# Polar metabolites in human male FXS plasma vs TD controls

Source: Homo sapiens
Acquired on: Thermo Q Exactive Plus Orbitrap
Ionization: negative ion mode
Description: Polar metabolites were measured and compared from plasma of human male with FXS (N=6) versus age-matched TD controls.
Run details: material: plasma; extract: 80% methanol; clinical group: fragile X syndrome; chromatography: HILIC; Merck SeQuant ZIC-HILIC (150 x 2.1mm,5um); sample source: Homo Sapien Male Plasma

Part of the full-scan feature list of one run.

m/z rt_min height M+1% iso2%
169.051 8.64 1.2e5 - -
171.077 8.64 1.2e5 - -
133.059 8.64 1.1e5 - -
191.056 8.64 1.1e5 - -
174.066 8.64 1.1e5 - -
120.019 8.64 1.1e5 - -
113.034 8.64 1.0e5 - -
329.087 8.64 8.5e4 - -
335.035 8.64 8.3e4 - -
135.019 8.64 7.8e4 - -
291.130 8.65 1.4e5 - -
173.046 8.67 2.9e5 - -
143.107 8.67 2.6e5 - -
151.062 8.67 2.5e5 - -
164.046 8.67 1.6e5 - -
133.040 8.67 1.4e5 - -
214.073 8.67 1.4e5 - -
204.088 8.67 9.6e4 - -
96.055 8.67 9.2e4 - -
232.084 8.67 6.7e4 - -
603.260 8.67 8.2e4 - -
158.126 8.69 8.4e4 - -
118.003 8.69 7.4e4 - -
126.027 8.69 7.0e4 - -
123.044 8.72 1.7e5 - -
180.033 8.72 1.1e5 - -
282.992 8.72 1.1e5 - -
102.055 8.74 6.2e5 - -
130.050 8.74 3.6e5 - -
166.017 8.74 1.2e5 - -
607.133 8.74 9.7e4 - -
160.024 8.74 8.6e4 - -
186.040 8.74 7.7e4 - -
252.018 8.74 7.7e4 - -
162.040 8.74 7.6e4 - -
285.989 8.74 6.7e4 - -
267.066 8.74 8.2e4 - -
147.048 8.76 2.0e5 - -
175.091 8.76 9.3e4 - -
205.072 8.76 8.6e4 - -
122.975 8.76 7.8e4 - -
683.034 8.77 6.9e4 - -
78.965 8.79 4.1e5 - -
175.994 8.79 2.1e5 - -
247.039 8.79 1.3e5 - -
504.126 8.79 1.3e5 - -
267.072 8.79 1.2e5 - -
127.039 8.79 1.1e5 - -
297.244 8.79 8.7e4 - -
271.052 8.79 7.5e4 - -
342.998 8.79 7.2e4 - -
265.148 8.79 2.4e5 - -
290.100 8.79 1.2e5 - -
356.992 8.81 6.3e5 12 -
375.130 8.81 3.3e5 16 -
339.200 8.81 3.2e5 22 -
159.029 8.81 2.9e5 - -
177.040 8.81 1.3e5 - -
103.998 8.81 9.9e4 - -
78.760 8.81 7.7e4 - -
351.997 8.82 7.7e4 - -
93.033 8.83 6.1e5 - -
166.021 8.83 2.6e5 - -
156.029 8.83 1.6e5 - -
348.054 8.83 1.3e5 - -
176.992 8.83 1.2e5 - -
315.066 8.83 7.9e4 - -
277.184 8.83 7.8e4 - -
342.000 8.84 4.0e5 - -
112.039 8.86 5.2e5 - -
80.964 8.86 5.0e5 - -
135.944 8.86 4.9e5 - -
297.153 8.86 3.7e5 - -
124.006 8.86 3.4e5 - -
160.061 8.86 3.4e5 - -
240.000 8.86 2.5e5 - -
137.939 8.86 1.8e5 - -
91.049 8.86 1.3e5 - -
140.071 8.86 1.2e5 - -
282.252 8.86 9.5e4 - -
94.983 8.86 9.1e4 - -
89.036 8.86 8.7e4 - -
254.034 8.86 8.4e4 - -
300.005 8.86 8.7e4 - -
226.019 8.86 7.3e4 - -
139.006 8.88 2.0e5 - -
171.006 8.88 1.7e5 - -
135.011 8.88 1.4e5 - -
120.995 8.88 8.4e4 - -
136.990 8.88 7.1e4 - -
336.898 8.89 1.9e5 27 16
474.843 8.89 1.0e5 33 -
485.134 8.89 8.1e4 25 -
353.060 8.91 4.7e5 14 -
210.931 8.91 4.4e5 - -
484.880 8.91 3.1e5 26 17
348.001 8.91 2.8e5 - -
407.902 8.91 2.1e5 - -
190.017 8.91 1.9e5 - -
326.188 8.91 1.6e5 - -
